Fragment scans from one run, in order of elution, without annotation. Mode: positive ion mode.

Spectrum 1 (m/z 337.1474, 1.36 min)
103.0542 22,
110.0740 23,
115.0531 11,
120.0809 100,
129.1013 23,
132.0786 11,
141.0733 12,
149.1197 11,
177.0966 30,
187.0926 11,
188.0672 11,
190.0349 11,
296.0874 11,
314.2037 12

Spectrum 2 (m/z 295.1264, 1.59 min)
102.0566 16,
120.0824 100,
121.0811 23,
131.0474 14,
136.0779 23,
136.9046 16,
142.0618 13,
158.0682 14,
166.0873 15,
177.0966 15,
183.1279 14,
186.0861 22,
220.1075 14,
293.1599 24

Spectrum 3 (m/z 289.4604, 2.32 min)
98.0618 15,
115.0872 16,
115.9846 15,
120.0793 28,
129.1019 38,
130.0868 17,
136.0616 75,
152.0572 100,
153.0533 15,
158.0634 17,
183.1118 17,
187.1062 15,
252.1044 17,
258.1653 15

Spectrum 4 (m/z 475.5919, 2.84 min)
120.0801 43,
129.1035 46,
136.0745 31,
166.0859 47,
215.1360 34,
216.0950 85,
226.1158 32,
229.1161 40,
231.1684 63,
237.1215 28,
244.0898 100,
245.0867 31,
297.1500 29,
343.1539 44

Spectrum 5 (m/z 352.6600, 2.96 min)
101.0724 40,
110.0712 95,
120.0814 55,
124.0667 34,
129.1019 100,
136.0772 68,
137.0786 39,
155.0821 33,
165.0533 34,
201.1252 37,
249.0932 30,
275.1189 45,
276.1345 30,
314.1312 36

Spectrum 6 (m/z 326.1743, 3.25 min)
110.0721 75,
120.0804 97,
129.1016 55,
136.0770 42,
141.1025 33,
147.1144 34,
175.1165 49,
189.0844 52,
201.1217 73,
211.1472 36,
253.1653 33,
288.1994 100,
289.2007 36,
305.1584 97

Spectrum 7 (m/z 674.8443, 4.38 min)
110.0725 15,
111.0757 18,
150.0606 15,
173.1263 23,
177.1077 15,
245.1590 15,
251.1458 14,
263.1373 100,
264.1437 18,
302.1669 18,
342.1956 27,
361.6589 17,
654.3315 16,
654.3642 21

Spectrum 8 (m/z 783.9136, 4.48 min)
146.0770 12,
152.0515 12,
184.0705 100,
205.0882 14,
245.0934 13,
263.1397 20,
265.1357 13,
478.7552 19,
485.1656 12,
490.9490 13,
499.2640 14,
586.8228 12,
643.8972 12,
783.9246 12

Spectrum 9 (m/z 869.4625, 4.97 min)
169.0640 18,
262.1022 18,
326.1434 18,
337.2716 19,
363.1645 17,
381.1723 100,
382.1781 44,
453.1675 23,
456.2961 17,
490.1350 18,
494.2605 64,
550.7238 19,
778.4025 18,
806.9201 20

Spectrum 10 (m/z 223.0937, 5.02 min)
83.9321 8,
97.0703 9,
98.9910 7,
101.9575 7,
106.0723 9,
107.9662 11,
111.9468 9,
121.0289 51,
133.0953 9,
149.0232 100,
150.0241 18,
151.0318 8,
156.0358 7,
162.0693 12

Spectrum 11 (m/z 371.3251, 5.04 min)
111.1176 13,
124.0843 11,
131.0885 12,
145.1017 15,
159.1231 11,
183.1146 16,
193.1964 11,
213.1612 19,
223.1526 11,
268.2619 100,
269.2644 17,
297.9957 11,
353.2708 15,
355.2549 21

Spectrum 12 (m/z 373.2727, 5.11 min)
109.0995 16,
111.0842 12,
123.1199 12,
167.1056 12,
207.9622 13,
211.2017 11,
227.1750 15,
254.2062 13,
268.2605 100,
269.2638 35,
270.2664 11,
287.2049 11,
355.2567 14,
356.2611 17

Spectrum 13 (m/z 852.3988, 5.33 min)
174.1020 7,
175.8663 9,
184.0697 8,
232.0829 6,
249.1557 7,
260.1717 10,
263.1555 8,
419.2275 7,
437.1895 100,
437.2701 9,
438.1905 45,
508.1062 7,
531.2601 9,
611.3672 9

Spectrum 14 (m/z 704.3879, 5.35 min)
136.0776 16,
140.0341 15,
150.0557 13,
167.9905 13,
173.0911 14,
183.9494 13,
184.0725 100,
185.0759 15,
186.0744 17,
322.7669 19,
339.2846 21,
386.2058 14,
491.8130 13,
644.0083 32

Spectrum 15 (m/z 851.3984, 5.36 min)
120.0838 19,
138.9168 12,
185.1614 27,
213.1529 14,
215.1288 12,
243.1340 14,
246.1871 11,
345.1067 13,
356.7615 18,
430.3256 12,
437.1938 100,
438.1957 65,
439.2027 15,
452.7829 14

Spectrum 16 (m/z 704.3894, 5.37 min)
87.0376 18,
120.0765 28,
135.0043 17,
177.0095 15,
184.0411 17,
184.0728 100,
203.1261 14,
229.2060 18,
268.9885 17,
339.2847 16,
364.2492 25,
427.7646 16,
437.1956 28,
644.0257 19

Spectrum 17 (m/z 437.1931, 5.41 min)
97.0782 10,
177.0995 9,
199.1486 9,
259.0893 9,
266.2780 12,
267.1790 10,
270.1635 9,
303.1212 15,
305.7247 10,
321.2048 9,
337.1038 9,
374.9299 8,
424.1955 9,
437.1916 100

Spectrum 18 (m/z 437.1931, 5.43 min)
110.0711 18,
121.0893 9,
149.1391 9,
150.8602 8,
179.1181 9,
240.0289 8,
271.0952 9,
289.0766 10,
289.1341 9,
299.1496 9,
303.1170 17,
335.1647 10,
349.6783 8,
437.1915 100

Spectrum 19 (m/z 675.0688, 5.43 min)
127.1496 13,
184.0711 100,
185.0749 18,
186.0911 14,
231.1667 43,
232.2069 12,
234.1282 12,
249.1870 17,
257.1314 14,
323.1848 12,
341.1851 14,
413.3266 12,
437.1964 15,
457.2616 22

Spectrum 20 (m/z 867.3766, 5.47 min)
133.0597 13,
136.0770 26,
140.0694 15,
146.1227 14,
184.0679 20,
277.1440 13,
429.1962 15,
437.1914 25,
438.1931 20,
453.1660 100,
454.1699 50,
480.2440 13,
541.2762 12,
714.8636 14

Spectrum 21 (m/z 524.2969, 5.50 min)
127.1116 16,
135.1170 22,
140.0671 19,
155.0071 20,
184.0702 55,
185.0735 22,
203.1772 24,
267.0815 18,
271.0561 16,
337.2730 19,
338.2654 17,
339.2885 100,
340.2987 27,
347.0630 16

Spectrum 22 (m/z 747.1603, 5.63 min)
136.0756 28,
167.0951 20,
182.0790 100,
184.0712 35,
243.1183 17,
258.1403 41,
283.1253 28,
336.2536 16,
337.2202 19,
416.2088 17,
437.1893 100,
439.2004 17,
456.8436 16,
745.5934 16

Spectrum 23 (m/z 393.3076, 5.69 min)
110.0849 16,
126.0520 66,
172.0379 45,
191.1654 16,
211.2064 21,
268.0664 15,
268.2591 90,
269.2635 16,
290.2458 40,
290.2978 25,
291.2431 28,
334.0810 19,
335.3005 100,
336.3096 21

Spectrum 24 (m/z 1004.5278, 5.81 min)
187.1442 16,
216.1445 14,
283.1268 100,
284.1306 16,
295.1155 20,
396.1574 29,
414.1686 86,
415.1711 20,
480.3181 14,
483.2370 15,
513.2341 31,
702.3077 18,
853.1992 14,
857.3757 14

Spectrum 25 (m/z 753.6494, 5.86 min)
120.0672 22,
136.0744 100,
184.0720 21,
215.1422 23,
283.1256 46,
295.1090 16,
305.1652 14,
341.1682 15,
343.1962 27,
361.2675 24,
362.2778 19,
390.2760 19,
437.1925 53,
438.1857 19

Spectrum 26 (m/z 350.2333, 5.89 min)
95.0861 10,
96.9978 9,
110.0703 9,
118.0615 9,
139.0034 9,
140.0373 100,
140.0589 9,
142.0311 8,
184.0675 32,
206.1372 11,
210.1837 8,
264.2653 10,
288.1008 9,
301.0228 10

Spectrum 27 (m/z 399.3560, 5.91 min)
119.0809 5,
133.0625 15,
164.1177 6,
199.0726 6,
258.0310 5,
296.1317 5,
296.1865 5,
296.2923 100,
297.2964 32,
298.2947 8,
336.9100 6,
339.2206 6,
359.1379 5,
383.3163 5

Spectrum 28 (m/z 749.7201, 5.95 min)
107.0078 14,
136.0765 22,
184.0695 28,
201.0859 15,
249.1570 100,
277.1530 23,
278.1510 14,
291.2404 15,
354.1375 22,
364.2531 18,
390.2767 15,
437.1980 27,
451.2066 20,
498.2568 16

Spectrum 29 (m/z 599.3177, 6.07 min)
95.0858 11,
98.9950 7,
116.0741 7,
155.0084 24,
155.0962 7,
157.1277 12,
184.0709 10,
268.3077 8,
339.2886 100,
340.2906 26,
341.3000 58,
342.3133 9,
342.3797 7,
439.5077 7

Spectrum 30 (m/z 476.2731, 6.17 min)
95.0889 15,
109.1007 28,
111.0943 16,
119.0880 29,
135.1182 24,
165.1302 16,
179.9917 16,
184.0679 22,
195.0032 32,
308.2865 28,
313.2701 33,
339.2868 100,
433.2293 57,
434.2310 38

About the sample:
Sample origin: Homo sapiens
Instrument: maXis
Preparation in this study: Sputum metabolites extracted with ethyl acetate and methanol; LC-MS/MS on a maXis qTOF; molecular networking in GNPS.
Material: sputum
Clinical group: cystic fibrosis
Dataset: Rapid Response CF94
